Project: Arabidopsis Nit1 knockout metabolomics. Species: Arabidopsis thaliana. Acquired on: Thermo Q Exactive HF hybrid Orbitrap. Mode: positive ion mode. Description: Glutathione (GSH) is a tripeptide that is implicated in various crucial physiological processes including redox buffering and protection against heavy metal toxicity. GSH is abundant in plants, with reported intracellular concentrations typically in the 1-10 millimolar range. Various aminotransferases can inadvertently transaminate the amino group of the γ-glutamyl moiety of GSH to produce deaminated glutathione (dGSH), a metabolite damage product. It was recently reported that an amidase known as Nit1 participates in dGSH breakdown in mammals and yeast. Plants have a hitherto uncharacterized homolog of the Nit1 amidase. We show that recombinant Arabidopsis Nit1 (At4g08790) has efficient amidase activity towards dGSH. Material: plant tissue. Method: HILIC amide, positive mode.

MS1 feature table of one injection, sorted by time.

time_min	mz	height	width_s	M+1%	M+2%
7.53	271.0217	1.1e6	3	-	-
7.53	192.0513	9.7e5	3	-	-
7.54	182.0815	5.2e6	2	9	-
7.54	160.0792	4.4e6	5	8	-
7.54	383.0953	3.9e6	2	16	-
7.54	249.0373	3.6e6	2	-	-
7.54	203.2232	1.9e6	3	-	-
7.54	146.1652	1.9e6	2	-	-
7.54	133.1104	1.3e6	2	-	-
7.54	391.1269	1.1e6	2	-	-
7.54	89.1074	1.0e6	2	-	-
7.54	74.0601	9.8e5	27	-	-
7.55	98.0602	7.3e6	2	7	-
7.55	220.0641	1.5e6	3	-	-
7.55	184.0582	9.8e5	2	-	-
7.55	250.0148	7.1e6	2	-	-
7.55	70.0653	4.2e6	1	-	-
7.55	333.1162	3.7e6	3	12	-
7.55	258.1138	3.2e6	2	-	-
7.55	236.1317	3.1e6	3	-	-
7.55	321.0374	1.4e6	2	-	-
7.55	375.1531	1.3e6	2	-	-
7.56	72.0809	7.5e6	2	4	-
7.56	497.9941	3.9e6	2	19	21
7.56	154.0952	2.0e6	2	-	-
7.56	263.1369	1.2e6	3	-	-
7.56	329.1380	1.0e6	2	-	-
7.57	70.0653	6.1e6	2	-	-
7.58	226.9517	8.3e6	2	2	-
7.58	256.0228	8.2e6	4	7	-
7.58	146.0637	7.1e6	7	-	-
7.58	362.0707	6.5e6	2	16	7
7.58	162.0503	6.4e6	2	-	-
7.58	64.0160	6.0e6	2	-	-
7.58	550.0078	4.7e6	2	13	13
7.58	158.9642	3.3e6	2	-	-
7.58	184.0405	2.5e6	2	-	-
7.58	242.9855	1.8e6	3	-	-
7.58	200.9749	1.6e6	4	-	-
7.58	274.0898	1.5e6	5	-	-
7.58	324.0104	1.4e6	2	-	-
7.58	348.0550	1.4e6	2	-	-
7.58	617.9948	1.3e6	2	-	-
7.58	296.0097	1.1e6	2	-	-
7.58	271.0403	1.1e6	6	-	-
7.58	268.9624	1.0e6	2	-	-
7.58	228.0222	9.8e5	2	-	-
7.58	150.9980	9.4e5	4	-	-
7.59	236.0718	4.5e6	4	11	-
7.59	177.1561	4.3e6	2	-	-
7.59	200.0179	1.1e6	4	-	-
7.60	162.0585	6.8e6	6	-	-
7.60	225.0348	3.1e6	5	-	-
7.60	180.0745	1.8e6	5	-	-
7.60	195.0243	1.4e6	4	-	-
7.61	221.0035	7.5e6	5	9	-
7.61	138.0527	6.9e6	5	6	-
7.61	178.9929	6.1e6	5	-	-
7.61	154.1679	2.6e6	3	-	-
7.61	130.0323	1.3e6	5	-	-
7.61	366.0658	1.2e6	5	-	-
7.61	182.0790	1.2e6	3	-	-
7.61	158.0925	7.1e6	2	-	-
7.62	168.0455	2.1e6	7	-	-
7.62	87.0265	1.1e6	5	-	-
7.62	190.9929	1.0e6	4	-	-
7.62	117.0766	1.0e6	5	-	-
7.62	218.0283	1.3e6	5	-	-
7.62	128.0529	1.0e6	4	-	-
7.63	347.1317	8.8e6	3	16	-
7.63	132.0479	7.3e6	5	-	-
7.63	250.0149	7.0e6	4	-	-
7.63	178.0357	6.6e6	7	-	-
7.63	213.0372	6.3e6	3	-	-
7.63	130.0864	5.8e6	4	-	-
7.63	319.1003	5.5e6	5	14	-
7.63	375.1531	5.1e6	3	15	-
7.63	240.0845	4.9e6	3	-	-
7.63	468.0044	4.4e6	5	17	14
7.63	275.0675	4.3e6	3	-	-
7.63	445.0925	4.3e6	3	19	-
7.63	331.1003	4.0e6	4	13	23
7.63	693.0719	3.0e6	3	-	-
7.63	211.0692	2.8e6	3	-	-
7.63	170.0483	2.8e6	4	-	-
7.63	182.0305	2.7e6	5	-	-
7.63	342.1762	2.6e6	5	-	-
7.63	276.0032	2.6e6	5	-	-
7.63	257.0634	2.5e6	3	-	-
7.63	192.0303	2.4e6	4	-	-
7.63	347.0953	2.3e6	4	-	-
7.63	349.1108	2.1e6	5	-	-
7.63	286.1401	2.0e6	4	-	-
7.63	117.0678	1.9e6	5	-	-
7.63	118.0321	1.8e6	5	-	-
7.63	205.0685	1.8e6	5	-	-
7.63	217.0507	1.6e6	4	-	-
7.63	446.0225	1.6e6	5	-	-
7.63	317.1207	1.5e6	2	-	-
7.63	324.0939	1.5e6	5	-	-
7.63	289.0896	1.5e6	4	-	-
7.63	316.0831	1.4e6	3	-	-
7.63	330.1160	1.1e6	2	-	-
7.63	409.1698	1.1e6	3	-	-
7.63	228.0847	1.1e6	3	-	-
7.63	553.1196	1.0e6	3	-	-
7.63	329.1380	1.0e6	3	-	-
7.63	268.0796	1.0e6	3	-	-
7.63	441.0674	9.8e5	6	-	-
7.63	115.7270	9.3e5	3	-	-
7.64	87.0442	6.4e6	3	-	-
7.64	243.0479	5.7e6	3	10	46
7.64	86.0601	5.6e6	5	4	-
7.64	344.0837	3.0e6	6	-	-
7.64	240.0505	2.3e6	6	-	-
7.64	114.0374	1.9e6	6	-	-
7.64	491.1640	1.8e6	3	-	-
7.64	128.0707	1.6e6	20	-	-
7.64	199.0216	1.5e6	3	-	-
7.64	413.0696	1.4e6	3	-	-
7.64	319.1293	1.0e6	2	-	-
7.64	235.0687	1.0e6	5	-	-
7.64	252.0516	9.6e5	2	-	-
7.64	238.0924	9.5e5	3	-	-
7.65	244.0795	6.9e6	4	12	-
7.65	315.1224	3.6e6	3	-	-
7.65	210.0375	2.5e6	3	-	-
7.65	218.0460	1.9e6	4	-	-
7.65	375.0905	1.3e6	2	-	-
7.65	80.2787	1.1e6	4	-	-
7.65	69.0337	1.1e6	3	-	-
7.66	87.0442	5.7e6	2	-	-
7.66	316.1606	4.4e6	5	11	-
7.66	218.1025	2.6e6	5	-	-
7.66	101.0599	1.9e6	4	-	-
7.66	97.0286	1.3e6	6	-	-
7.66	190.0712	1.0e6	5	-	-
7.66	137.0811	9.4e5	4	-	-
7.66	180.0868	8.3e6	5	8	-
7.66	229.0321	7.4e6	2	6	-
7.66	145.0497	2.9e6	5	-	-
7.66	85.0285	2.7e6	4	-	-
7.66	127.0392	1.7e6	5	-	-
7.66	163.0602	1.5e6	6	-	-
7.67	323.1206	3.4e6	4	-	-
7.67	224.0771	1.8e6	2	-	-
7.67	257.1170	1.4e6	4	-	-
7.67	175.1405	5.6e6	2	-	-
7.67	219.0266	4.4e6	2	-	-
7.67	154.1557	2.9e6	2	-	-
7.67	80.2772	1.8e6	4	-	-
7.67	444.1150	1.3e6	3	-	-
7.68	263.0741	6.1e6	2	10	-
7.68	74.0965	4.9e6	3	-	-
7.68	225.0848	2.3e6	2	-	-
7.68	66.1157	1.8e6	2	-	-
7.68	209.0188	1.6e6	2	-	-
7.68	512.2067	1.6e6	2	18	-
7.68	131.1293	1.6e6	6	-	-
7.68	278.0639	1.5e6	1	-	-
7.68	299.1341	1.2e6	5	-	-
7.68	68.1298	1.2e6	2	-	-
7.68	177.1234	1.1e6	2	-	-
7.68	177.0873	1.1e6	3	-	-
7.69	160.0969	6.5e6	6	7	-
7.69	491.1643	5.7e6	2	24	-
7.69	187.0368	5.0e6	2	-	-
7.69	113.0000	2.4e6	3	-	-
7.69	263.0565	1.8e6	4	-	-
7.69	161.0382	1.2e6	2	-	-
7.70	385.1169	8.9e6	2	14	-
7.70	423.0726	6.3e6	2	15	16
7.70	272.1343	6.1e6	2	13	-
7.70	302.1350	5.0e6	3	13	-
7.70	255.1077	4.1e6	2	10	-
7.70	430.1746	2.5e6	2	-	-
7.70	507.1381	1.7e6	2	-	-
7.70	531.1900	1.7e6	2	33	-
7.70	84.0445	1.5e6	9	-	-
7.70	159.0767	1.3e6	4	-	-
7.70	344.1921	1.1e6	3	-	-
7.70	285.0399	9.3e5	3	-	-
7.70	335.1605	9.3e5	2	-	-
7.70	300.1657	7.4e6	2	12	-
7.70	190.1076	1.6e6	5	-	-
7.70	210.0975	1.6e6	3	-	-
7.70	118.0652	1.6e6	7	-	-
7.70	143.0817	1.2e6	3	-	-
7.71	228.1081	7.9e6	3	8	-
7.71	124.0395	7.5e6	3	10	-
7.71	175.1079	4.4e6	2	9	-
7.71	261.1160	3.3e6	2	-	-
7.71	217.0895	2.7e6	2	-	-
7.71	305.1423	1.9e6	2	-	-
7.71	193.0709	1.2e6	3	-	-
7.71	384.1155	8.2e6	2	-	-
7.71	249.0374	8.1e6	3	8	8
7.71	228.1710	4.1e6	2	10	-
7.71	352.2235	2.2e6	3	-	-
7.71	255.1453	1.1e6	3	-	-
7.71	279.0479	1.1e6	4	-	-
7.71	268.1217	9.3e5	3	-	-
7.72	325.1398	8.6e6	2	16	-
7.72	333.1160	7.1e6	3	13	-
7.72	213.1237	5.5e6	3	10	-
7.72	146.0813	5.4e6	3	6	-
7.72	154.0976	3.7e6	2	-	-
7.72	328.1606	3.4e6	3	11	-
7.72	349.0901	3.3e6	3	13	-
7.72	219.1342	3.3e6	2	9	-
7.72	206.1026	2.4e6	3	-	-
7.72	118.0653	1.9e6	4	-	-
7.72	240.2073	1.8e6	3	-	-
7.72	388.1818	1.8e6	3	25	-
7.72	270.0586	1.5e6	1	-	-
7.72	286.0326	1.4e6	2	16	-
7.72	254.2063	1.0e6	2	-	-
7.73	341.0848	1.4e6	2	-	-
7.74	100.0758	7.4e6	9	-	-
7.74	98.0602	5.5e6	2	5	-
7.74	135.0846	2.5e6	4	12	-
7.74	141.0660	1.5e6	3	-	-
7.74	205.0823	1.0e6	2	-	-
7.74	176.1283	1.0e6	7	-	-
7.74	115.0868	1.0e6	3	-	-
7.75	227.0642	1.0e6	3	-	-
7.75	262.0384	9.5e5	3	-	-
7.76	205.1186	5.5e6	3	9	-
7.76	190.1440	2.7e6	9	11	-
7.76	194.1026	2.4e6	6	8	-
7.76	363.1668	1.9e6	2	19	-
7.76	337.1400	1.0e6	3	20	-
7.77	240.1709	7.5e6	3	13	-
7.77	224.0768	5.0e6	3	7	-
7.77	365.0860	1.5e6	5	13	-
7.77	310.0782	1.4e6	3	10	-
7.77	252.1081	1.1e6	5	-	-
7.77	164.0919	1.1e6	5	-	-
7.77	185.1651	9.6e5	5	-	-
7.77	234.0434	1.9e6	2	-	-
7.79	231.1706	4.6e6	2	12	-
7.79	198.0375	3.6e6	2	-	-
7.79	214.0117	3.2e6	2	-	-
7.79	162.1126	3.1e6	3	8	-
7.79	130.0500	2.9e6	9	-	-
7.79	81.0448	1.6e6	2	-	-
7.79	114.0551	1.4e6	4	-	-
7.79	238.1287	1.1e6	5	13	19
7.79	272.1244	1.0e6	3	-	-
7.80	176.0556	4.8e6	2	7	-
7.80	104.0707	3.6e6	3	-	-
7.80	287.0378	9.5e5	2	-	-
7.80	132.0656	5.8e6	4	6	-
7.80	118.0652	1.9e6	9	-	-
7.81	100.0758	7.3e6	5	-	-
7.81	220.1182	6.6e6	2	9	-
7.81	187.1079	3.1e6	2	-	-
7.81	335.1316	2.3e6	2	12	-
7.81	445.1571	1.9e6	2	20	-
7.81	254.0696	1.7e6	2	-	-
7.81	351.1057	1.4e6	2	-	-
7.81	233.0586	1.4e6	3	-	-
7.81	252.0904	9.6e5	3	-	-
7.82	428.1767	8.4e6	3	20	6
7.82	449.1061	5.6e6	2	15	8
7.82	433.1321	4.3e6	2	18	-
7.82	403.1979	2.2e6	3	22	-
7.82	129.0659	1.7e6	3	-	-
7.82	207.0801	1.0e6	3	-	-
7.82	456.2082	9.6e5	2	-	-
7.83	323.1639	1.3e6	4	13	-
7.83	74.0965	4.1e6	8	-	-
7.83	67.5228	1.9e6	4	-	-
7.83	67.5240	1.2e6	4	-	-
7.84	235.1114	1.4e6	4	-	-
7.85	295.1404	3.0e6	4	19	-
7.85	352.2235	2.3e6	4	23	-
7.85	243.1818	1.2e6	4	-	-
7.85	137.0810	9.3e5	5	-	-
7.86	261.1084	5.4e6	3	12	-
7.86	516.2306	4.2e6	3	25	-
7.86	554.1868	1.8e6	3	22	-
7.86	561.2886	1.7e6	3	22	-
7.86	538.2128	1.7e6	3	26	-
7.86	64.0190	1.6e6	3	-	-
7.86	294.1010	1.4e6	2	-	-
7.86	360.1325	1.1e6	4	-	-
7.86	129.0370	1.1e6	52	-	-
7.86	321.1160	5.4e6	5	14	-
7.86	120.0656	4.2e6	1	-	-
7.86	169.0973	4.0e6	5	9	-
7.86	148.0969	3.9e6	5	9	-
7.86	337.0898	3.6e6	3	13	7
7.86	86.0602	2.9e6	3	-	-
7.86	236.1131	2.8e6	4	9	-
7.86	365.0854	2.3e6	3	11	-
7.86	349.1109	2.0e6	3	13	-
7.86	148.0594	1.8e6	51	-	-
7.86	102.0551	1.6e6	25	-	-
7.86	247.0927	1.5e6	2	18	-
7.86	175.1079	1.5e6	4	-	-
7.86	245.1500	1.4e6	4	-	-
7.86	269.0748	1.4e6	2	-	-
7.86	285.0487	1.4e6	2	-	-
7.88	100.0758	7.2e6	3	-	-
7.88	355.1140	2.3e6	3	17	-
7.88	302.1714	1.6e6	3	14	-
7.89	464.2874	2.9e6	3	24	-
7.89	206.1654	1.1e6	3	-	-
7.89	199.1887	1.1e6	51	-	-
7.89	292.2022	7.9e6	3	18	-
7.89	249.0373	5.7e6	4	8	7
7.89	432.1885	4.1e6	4	-	-
7.89	289.0492	3.4e6	4	11	5
7.89	150.0763	3.0e6	4	6	-
7.89	219.1342	2.3e6	5	12	-
7.89	345.0157	2.2e6	4	11	9
7.89	300.1082	1.6e6	4	14	-
7.89	228.1080	1.5e6	5	-	-
7.89	276.1742	1.5e6	3	-	-
7.89	61.0400	1.4e6	5	-	-
7.89	129.0547	1.3e6	6	-	-
7.89	138.0551	1.3e6	4	-	-
7.89	312.1113	1.2e6	5	-	-
7.89	227.1391	9.3e5	3	-	-
7.89	245.1630	9.3e5	2	-	-
7.90	220.1182	6.8e6	3	11	-
7.90	247.1290	3.9e6	3	11	-
7.90	193.0709	2.8e6	6	9	-
7.90	200.1031	2.1e6	3	9	-
7.90	329.0417	2.1e6	4	12	-
7.90	259.0217	1.9e6	2	-	-
7.90	243.0480	1.8e6	2	-	-
7.90	362.0863	1.8e6	3	17	-
7.90	425.1770	1.7e6	3	19	-
7.90	348.1405	1.5e6	3	-	-
7.90	254.2229	1.5e6	3	14	-
7.90	256.1037	1.3e6	3	-	-
7.90	447.1582	1.2e6	3	16	-
7.90	102.1279	1.1e6	16	-	-
7.90	305.0848	9.5e5	3	-	-
7.91	204.0869	6.7e6	3	7	-
7.91	261.1448	2.3e6	3	12	-
7.91	463.1328	1.0e6	3	17	-
7.92	134.0813	7.6e6	3	-	-
7.92	74.0965	3.6e6	2	-	-
7.92	166.0534	2.9e6	2	-	-
7.92	241.0743	1.6e6	10	-	-
7.92	194.1542	1.3e6	51	13	-
7.92	171.0765	4.5e6	15	9	-
7.92	230.1026	3.8e6	2	12	13
7.92	180.0691	3.2e6	4	8	-
7.92	529.2219	2.6e6	3	25	-
7.92	230.1866	1.2e6	7	-	-
7.92	149.0269	1.2e6	3	-	-
7.93	130.0500	3.5e6	8	-	-
7.93	115.0867	1.7e6	3	-	-
7.93	147.0223	1.4e6	3	-	-
7.94	118.0863	3.0e6	2	-	-
7.94	375.1149	1.9e6	3	16	-
7.94	471.1171	1.5e6	3	21	-
7.94	605.2053	1.4e6	3	24	-
7.95	88.0758	8.3e6	6	-	-
7.95	110.0272	1.2e6	3	-	-
7.95	72.0445	1.2e6	3	-	-
7.96	136.0927	3.1e6	3	-	-
7.96	269.1842	2.9e6	2	-	-
7.96	323.1241	1.7e6	2	29	-
7.96	212.1031	1.1e6	3	-	-
7.97	258.1451	3.6e6	4	18	-
7.97	206.0847	2.7e6	3	-	-
7.97	86.0601	2.3e6	2	-	-
7.97	235.1113	1.9e6	4	-	-
7.97	233.1131	1.8e6	5	-	-
7.97	365.0848	1.6e6	2	-	-
7.97	254.0694	1.2e6	3	-	-
7.97	416.1767	1.1e6	3	-	-
7.97	515.2603	1.1e6	3	27	-
7.97	300.1292	3.6e6	3	9	-
7.97	173.0559	2.3e6	6	-	-
7.98	365.1822	1.5e6	2	10	-
7.98	286.1763	1.4e6	5	9	-
7.98	303.1377	1.3e6	4	-	-
7.98	91.0521	1.0e6	3	-	-
7.99	91.0584	7.9e6	4	13	-
7.99	116.0708	6.9e6	3	-	-
7.99	436.1453	6.3e6	3	20	-
7.99	265.0677	3.3e6	3	12	-
7.99	332.1454	3.1e6	4	12	-
7.99	337.1397	2.7e6	3	15	-
7.99	259.1404	2.6e6	3	-	-
7.99	366.1696	1.2e6	4	-	-
7.99	445.2407	9.6e5	2	-	-
7.99	100.0758	7.3e6	4	-	-
7.99	260.1607	1.2e6	3	-	-
8.00	397.1537	7.0e6	3	16	-
8.00	198.0875	4.2e6	3	10	7
8.00	419.1122	3.5e6	3	15	-
8.00	125.0235	2.1e6	3	-	-
8.00	118.0652	1.8e6	8	-	-
